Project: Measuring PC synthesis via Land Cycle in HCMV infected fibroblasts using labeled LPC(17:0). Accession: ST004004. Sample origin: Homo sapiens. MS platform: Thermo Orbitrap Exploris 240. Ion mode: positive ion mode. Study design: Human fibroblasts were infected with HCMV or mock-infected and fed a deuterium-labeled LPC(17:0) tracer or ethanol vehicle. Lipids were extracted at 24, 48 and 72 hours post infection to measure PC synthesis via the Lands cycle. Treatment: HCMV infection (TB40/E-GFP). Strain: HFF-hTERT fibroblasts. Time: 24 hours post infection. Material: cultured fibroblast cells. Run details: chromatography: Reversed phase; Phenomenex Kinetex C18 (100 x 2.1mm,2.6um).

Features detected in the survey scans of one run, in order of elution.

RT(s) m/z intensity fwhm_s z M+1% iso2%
718 751.5610 8.6e4 32 - - -
718 948.8001 6.0e5 7 1 59 -
718 633.5576 4.0e5 4 1 33 -
718 1032.8941 3.1e5 6 1 59 -
718 953.7559 1.4e5 6 1 65 -
718 863.7799 1.0e5 4 - - -
718 1056.8943 8.4e4 15 1 63 -
718 467.1651 7.5e4 21 - - -
718 405.2101 7.2e4 23 - - -
718 700.2519 5.9e4 21 - - -
719 712.6959 1.1e5 4 - - -
719 769.6730 6.4e4 44 - - -
719 947.7276 6.1e4 9 - - -
720 895.7135 4.4e5 7 1 57 -
720 925.8933 1.3e5 7 1 79 -
720 909.7115 1.0e5 6 - - -
720 864.7829 9.2e4 3 - - -
720 1026.9774 8.6e4 4 - - -
721 916.8315 6.2e5 7 1 67 -
721 994.8782 6.0e5 4 1 70 29
721 857.6980 3.2e5 7 1 47 -
721 841.8000 2.4e5 7 1 57 -
721 967.8504 1.4e5 6 - - -
722 878.8156 5.9e5 7 1 70 -
722 1008.8940 5.4e5 6 1 73 -
722 929.7551 2.3e5 7 1 61 27
722 915.7392 2.3e5 4 - - -
722 916.7432 2.2e5 4 - - -
722 952.8320 8.3e4 4 - - -
722 563.5031 6.8e4 5 - - -
723 1647.4478 1.3e5 3 1 154 102
723 998.8158 9.6e4 7 1 85 -
723 573.4399 7.1e4 46 - - -
723 678.3630 5.7e4 8 - - -
723 721.5886 4.9e5 5 - - -
723 591.6072 2.8e5 5 1 42 -
723 608.6338 1.7e5 5 - - -
723 786.7116 1.3e5 4 - - -
723 442.2951 8.0e4 48 - - -
724 800.7270 6.6e5 6 1 71 -
724 738.7117 5.8e5 5 1 57 16
724 737.5626 1.1e5 3 - - -
724 696.6646 7.1e4 5 - - -
724 869.8230 6.8e4 7 - - -
724 489.4153 6.2e4 62 - - -
725 634.6493 1.5e5 7 - - -
725 617.6227 1.0e5 7 - - -
725 503.3559 8.8e4 48 - - -
725 986.8159 6.3e4 7 - - -
725 835.2376 6.2e4 7 - - -
726 942.8477 6.4e5 8 1 75 -
726 921.7292 5.0e5 7 1 66 -
726 826.7427 4.8e5 4 1 73 -
726 747.6042 4.5e5 4 1 49 -
726 891.7397 1.8e5 7 1 61 -
726 763.5776 8.5e4 4 - - -
726 492.4258 8.2e4 82 - - -
726 834.7552 6.9e4 6 - - -
726 646.4732 6.8e4 48 - - -
726 302.3052 6.3e4 8 - - -
726 371.3154 5.6e4 16 - - -
727 1020.8940 4.4e5 5 1 88 -
727 913.8939 2.0e5 4 - - -
727 951.9100 1.8e5 7 1 64 -
727 941.7555 1.8e5 6 1 93 -
727 974.8157 1.8e5 10 1 80 -
727 928.8142 1.8e5 8 - - -
727 955.7711 1.3e5 8 - - -
727 1006.8782 1.1e5 4 - - -
727 928.8317 9.8e4 6 - - -
727 973.7431 9.7e4 9 - - -
727 702.3995 8.3e4 28 - - -
727 1058.9093 7.6e4 7 1 93 -
727 209.2012 6.6e4 64 - - -
727 579.5344 6.1e4 6 - - -
728 845.6979 5.1e5 5 1 48 13
728 904.8314 3.0e5 10 1 85 -
728 880.8318 2.5e5 6 - - -
728 551.5032 2.5e5 7 1 29 -
728 881.8348 2.4e5 5 1 27 -
728 883.7136 2.1e5 7 1 64 -
728 897.7108 1.2e5 4 - - -
728 952.8222 8.6e4 6 - - -
728 665.4599 6.9e4 18 - - -
728 441.2977 6.8e4 25 - - -
728 719.6439 6.7e4 7 - - -
728 335.2791 6.1e4 15 - - -
728 725.3654 6.1e4 13 - - -
728 685.4349 7.2e4 10 - - -
728 299.0616 5.9e4 21 - - -
729 934.7327 5.7e4 4 - - -
729 661.4925 5.6e4 6 - - -
730 996.8941 6.8e5 6 1 68 -
730 1040.9932 4.6e5 5 1 67 24
730 917.7551 3.5e5 5 1 64 22
730 1062.9751 1.7e5 5 1 90 -
730 1001.9250 7.4e4 5 - - -
731 279.0932 8.1e4 64 - - -
732 762.7115 4.2e5 4 1 65 -
732 939.9094 3.9e5 7 1 52 -
732 734.6805 3.3e5 5 1 63 -
732 713.5628 3.2e5 4 1 60 -
732 860.7710 1.4e5 7 - - -
732 675.6068 1.2e5 5 - - -
732 774.7113 1.1e5 9 - - -
732 962.8159 1.1e5 10 1 72 -
732 748.6956 9.1e4 7 - - -
732 977.9253 8.1e4 7 - - -
732 1322.1742 3.3e5 4 1 121 -
732 680.6333 2.3e5 6 1 55 -
732 685.5889 1.9e5 5 1 68 -
732 765.7306 1.0e5 5 - - -
732 1531.3436 8.3e4 3 - - -
732 909.7300 7.4e4 8 - - -
733 871.7135 6.0e5 7 1 54 18
733 1317.2189 2.9e5 4 1 114 -
733 764.7282 1.2e5 7 - - -
733 940.7176 1.1e5 8 - - -
733 516.3318 7.6e4 36 - - -
734 855.8156 6.0e5 7 1 62 20
734 1480.3254 5.1e5 4 1 94 57
734 1351.2968 3.5e5 3 1 104 58
734 712.6962 3.5e5 3 1 55 -
734 1896.7415 3.4e5 3 1 153 -
734 684.6645 2.9e5 5 1 54 -
734 663.5471 2.7e5 5 1 52 -
734 1250.1762 2.5e5 3 1 83 -
734 577.5188 2.5e5 11 1 38 -
734 994.8784 2.4e5 5 1 73 -
734 923.7268 1.4e5 7 1 72 -
734 393.2910 9.5e4 83 - - -
734 880.8466 9.4e4 3 - - -
734 563.5030 9.1e4 8 - - -
734 945.7299 8.6e4 4 - - -
734 913.6985 8.4e4 3 - - -
734 431.2428 6.8e4 25 - - -
734 768.7068 6.7e4 12 - - -
734 527.3195 6.6e4 19 - - -
734 472.2173 6.6e4 40 - - -
735 929.7550 4.2e5 4 1 69 -
735 1022.9095 3.8e5 4 1 78 27
735 893.7553 3.1e5 8 - - -
735 788.7269 2.5e5 3 1 56 -
735 943.7709 2.1e5 5 1 71 -
735 760.6954 1.9e5 4 - - -
735 966.8468 1.9e5 4 - - -
735 739.5782 1.8e5 5 - - -
735 1348.1895 1.8e5 3 - - -
735 1344.2375 1.7e5 3 - - -
735 467.2621 1.4e5 29 - - -
735 704.5147 1.0e5 28 - - -
735 941.9161 7.1e4 6 - - -
736 1298.1739 5.2e5 4 1 105 56
736 1293.2187 4.7e5 4 1 85 45
736 1506.3409 2.1e5 6 1 87 66
736 982.8993 9.8e4 5 - - -
736 906.8105 8.7e4 7 - - -
736 1725.4650 7.9e4 3 - - -
736 559.4933 7.1e4 60 - - -
737 886.7860 1.4e5 8 - - -
737 949.7431 1.4e5 8 1 78 -
737 1000.8313 1.3e5 10 1 79 -
737 660.3525 7.7e4 20 - - -
738 897.7291 5.3e5 8 1 64 20
738 750.7111 2.7e5 6 - - -
738 758.5659 2.2e5 5 - - -
738 965.9253 2.2e5 7 1 63 -
738 906.8318 1.9e5 7 - - -
738 257.2263 1.5e5 3 - - -
738 731.5470 1.3e5 4 - - -
738 1369.2502 1.2e5 3 - - -
738 642.3422 1.2e5 26 - - -
738 724.6598 1.1e5 4 - - -
738 1724.4655 1.0e5 3 - - -
738 429.1455 9.9e4 143 - - -
738 1087.0360 9.8e4 4 - - -
738 259.2419 9.8e4 4 - - -
739 1974.7883 6.7e5 4 1 145 -
739 1302.2074 4.5e5 3 1 83 54
739 1019.9501 4.1e5 3 1 83 -
739 695.6440 4.0e5 5 1 47 -
739 741.5761 3.9e5 5 1 51 -
739 1403.3276 3.8e5 4 1 125 70
739 1532.3573 3.7e5 5 1 119 71
739 1969.8332 3.6e5 3 1 152 -
739 1340.1631 3.3e5 5 1 112 69
739 724.6959 3.1e5 7 1 74 -
739 906.8624 2.9e5 5 1 65 -
739 1034.9094 2.6e5 4 1 67 -
739 651.6069 2.1e5 5 1 58 -
739 751.7146 2.1e5 4 - - -
739 660.4888 1.6e5 21 - - -
739 243.2107 1.6e5 5 - - -
739 735.5592 1.5e5 5 - - -
739 990.9267 1.3e5 8 - - -
739 560.4789 1.3e5 17 - - -
739 558.4209 1.2e5 20 - - -
739 803.5454 9.4e4 4 - - -
739 565.5663 9.2e4 32 - - -
739 386.3782 8.7e4 3 - - -
739 215.1793 8.6e4 4 - - -
739 887.7899 7.6e4 5 - - -
739 720.4102 7.3e4 6 - - -
739 273.2577 7.1e4 3 - - -
739 929.8467 6.5e4 5 - - -
740 1494.3412 5.5e5 4 1 100 54
740 1490.3892 3.6e5 3 - - -
740 927.9093 3.4e5 6 1 60 -
740 1063.8649 2.4e5 6 1 73 32
740 1489.3861 2.3e5 3 - - -
740 274.2740 1.7e5 585 - - -
740 955.7716 1.6e5 6 1 41 -
740 911.7270 1.4e5 4 - - -
740 1058.9096 1.2e5 7 - - -
740 809.5630 1.1e5 3 - - -
740 221.1172 9.4e4 53 - - -
741 880.8311 7.0e5 5 - - -
741 565.5187 3.0e5 5 1 42 -
741 551.5030 2.1e5 5 - - -
741 1055.0085 1.8e5 5 1 74 -
741 977.8349 1.8e5 15 - - -
741 928.7167 8.2e4 7 - - -
741 1358.2534 8.0e4 3 - - -
741 663.6088 7.6e4 7 - - -
741 470.3687 5.9e4 27 - - -
741 706.6489 5.5e5 5 1 54 28
741 859.7135 3.4e5 6 1 69 -
741 790.7423 3.3e5 4 1 81 -
741 612.1805 1.3e5 58 - - -
741 1307.2344 1.3e5 3 - - -
741 1558.3714 1.0e5 5 1 134 -
741 947.7454 1.0e5 6 - - -
741 341.2685 9.1e4 45 - - -
741 776.7270 9.0e4 9 - - -
741 355.0696 6.6e4 7 - - -
742 711.6042 2.5e5 4 1 51 -
742 964.8313 2.2e5 15 1 73 -
742 931.8479 1.6e5 8 - - -
742 492.4259 8.5e4 39 - - -
742 725.3655 5.9e4 4 - - -
743 931.7706 5.3e5 6 1 62 -
743 976.8314 2.6e5 14 - - -
743 603.5343 1.9e5 9 1 48 -
743 1312.1898 1.5e5 3 - - -
743 1060.9249 9.5e4 11 - - -
743 302.3053 7.0e4 34 - - -
744 923.7449 6.0e5 7 1 70 17
744 828.7581 4.7e5 5 1 63 -
744 749.6196 4.1e5 4 1 56 -
744 975.7587 1.3e5 6 1 74 -
744 1520.3563 7.7e4 8 - - -
744 765.5935 6.8e4 3 - - -
744 892.8671 6.7e4 6 - - -
744 288.9219 6.4e4 11 - - -
744 992.7488 6.0e4 5 - - -
745 808.7742 1.0e5 7 - - -
745 1002.8467 1.0e5 7 1 77 -
745 988.8312 8.9e4 4 - - -
745 940.9134 8.7e4 4 - - -
745 802.7427 8.4e4 3 - - -
745 441.2977 6.5e4 40 - - -
746 937.7424 1.9e5 5 1 67 -
746 954.7333 9.6e4 6 1 63 -
746 878.7275 7.3e4 3 - - -
746 601.4860 7.2e4 33 - - -
746 715.5781 3.3e5 6 1 46 -
746 1036.9252 3.1e5 6 1 88 31
746 957.7869 1.9e5 7 1 65 -
746 1546.3708 1.0e5 6 1 136 -
746 1372.2683 8.1e4 3 - - -
746 484.2752 7.5e4 17 - - -
746 490.3891 7.3e4 10 - - -
746 1717.5279 6.8e4 3 - - -
746 994.8780 6.6e4 3 - - -
746 665.4602 5.9e4 5 - - -
747 1022.9098 3.8e5 5 1 78 -
747 764.7269 3.2e5 6 1 60 -
747 736.6959 2.5e5 6 1 56 -
747 943.7716 1.2e5 6 - - -
747 1508.3564 1.2e5 6 1 132 84
747 809.7774 6.7e4 5 - - -
747 1009.8976 6.5e4 6 - - -
747 335.2791 6.2e4 15 - - -
748 1338.2053 3.7e5 4 1 109 39
748 1333.2498 2.3e5 6 1 115 66
748 882.7886 1.0e5 7 1 80 -
749 1295.2345 4.4e5 3 1 106 40
749 677.5626 2.5e5 5 1 44 -
749 698.6803 2.2e5 3 1 51 -
749 726.7117 2.2e5 5 - - -
749 727.7149 1.8e5 3 - - -
749 1052.8640 1.7e5 11 1 49 -
749 1379.3276 1.6e5 3 - - -
749 908.8041 1.3e5 7 1 65 -
749 1327.2085 1.2e5 4 - - -
749 1321.2495 9.5e4 3 1 86 -
749 1797.4830 9.1e4 3 - - -
749 1051.8649 8.7e4 3 - - -
749 380.3522 6.5e4 22 - - -
749 489.4153 6.4e4 47 - - -
749 607.4332 5.9e4 12 - - -
750 1534.3727 8.2e4 6 1 150 -
750 906.2579 7.0e4 12 - - -
750 980.9445 2.9e5 6 1 31 -
750 979.9412 2.9e5 7 - - -
750 911.7449 2.7e5 7 1 76 -
750 965.8348 1.1e5 4 - - -
751 932.8624 6.6e5 7 1 70 -
751 770.6799 4.6e5 5 1 49 -
751 919.7704 3.5e5 5 1 78 -
751 1091.0066 1.4e5 5 1 72 -
751 990.8469 1.4e5 5 1 61 -
751 775.6353 1.1e5 6 - - -
751 918.8831 8.7e4 7 - - -
751 1003.9410 8.4e4 7 - - -
751 992.8991 6.1e4 5 - - -
752 862.7863 4.5e5 5 1 59 -
752 1069.0247 3.5e5 5 1 92 -
752 927.9097 2.8e5 5 1 57 -
752 978.8473 2.7e5 18 1 77 -
752 968.7688 1.9e5 13 1 55 -
752 1496.3573 1.8e5 3 1 88 -
752 854.7732 1.7e5 3 1 82 -
752 899.8780 1.7e5 4 - - -
752 1317.1149 1.5e5 17 - - -
752 670.6492 1.1e5 4 - - -
752 935.7454 9.5e4 4 - - -
752 1062.9411 9.2e4 16 1 79 -
752 209.2012 7.5e4 51 - - -
752 279.0932 7.3e4 56 - - -
752 973.7241 6.8e4 8 1 69 -
753 565.5187 6.6e5 5 1 40 -
753 682.6489 5.2e5 5 1 48 -
753 579.5345 3.7e5 7 - - -
753 925.7424 3.6e5 5 1 60 -
753 766.7427 3.4e5 7 1 58 -
753 1692.5248 3.1e5 3 1 112 69
753 1687.5696 2.5e5 3 1 87 -
753 934.7896 2.4e5 12 - - -
753 1233.9455 1.8e5 3 1 53 -
753 942.7330 1.7e5 4 1 79 -
753 915.7139 1.5e5 4 1 92 -
753 1248.0333 1.3e5 3 - - -
753 834.7899 1.2e5 9 - - -
753 1522.3721 1.1e5 4 - - -
753 648.4618 8.6e4 85 - - -
753 822.7534 6.9e4 22 - - -
753 665.4601 6.3e4 78 - - -
753 884.8050 6.2e4 4 - - -
753 420.2187 5.9e4 14 - - -
754 687.6043 6.4e5 5 1 49 12
754 678.3631 8.5e4 13 - - -
754 426.3426 5.5e4 11 - - -
755 1024.9252 4.0e5 7 1 70 -
755 945.7866 3.0e5 5 1 61 -
755 1560.3894 1.1e5 4 - - -
755 1012.9254 6.4e5 16 1 78 -
755 933.7864 3.9e5 10 - - -
755 1318.1184 1.1e5 20 - - -
755 949.7611 8.0e4 10 - - -
755 776.7268 6.9e4 3 - - -
756 790.7426 3.2e5 5 1 53 -
756 762.7113 2.8e5 4 1 62 -
756 741.5939 2.8e5 5 1 74 -
756 906.8830 1.2e5 8 - - -
756 840.7912 6.0e4 7 - - -
757 888.8022 5.5e5 5 1 52 -
757 896.8048 1.8e5 6 1 56 -
757 904.7762 9.6e4 3 - - -
757 910.8203 9.3e4 4 1 84 -
757 827.7453 9.2e4 7 - - -
757 926.8969 8.4e4 4 - - -
757 1587.4073 7.9e4 3 - - -
757 663.6104 6.5e4 8 - - -
757 702.3995 5.8e4 55 - - -
758 951.7584 1.9e5 6 1 82 -
758 577.5189 1.1e5 7 - - -
758 941.7304 9.6e4 3 - - -
758 870.7894 8.7e4 3 - - -
758 1744.5543 8.7e4 3 1 143 -
758 467.2211 8.4e4 67 - - -
758 934.8420 8.2e4 6 - - -
758 1274.0495 7.8e4 3 - - -
758 537.5352 7.3e4 13 - - -
758 860.8057 6.5e4 8 - - -
758 660.3529 6.1e4 5 - - -
759 966.8470 3.0e5 10 1 78 -
759 953.9255 2.5e5 6 - - -
759 822.7899 1.7e5 7 1 67 -
759 591.5344 1.7e5 5 1 53 -
759 968.7485 1.4e5 5 - - -
759 1050.9409 1.2e5 11 1 72 -
759 699.2547 1.0e5 103 - - -
759 907.8319 9.9e4 3 - - -
759 1259.9597 9.7e4 4 - - -
759 907.8866 8.4e4 8 - - -
759 1005.9572 5.6e4 8 - - -
759 937.7604 8.2e4 9 - - -
760 708.6647 1.4e5 6 1 47 -
760 1319.1283 1.0e5 19 - - -
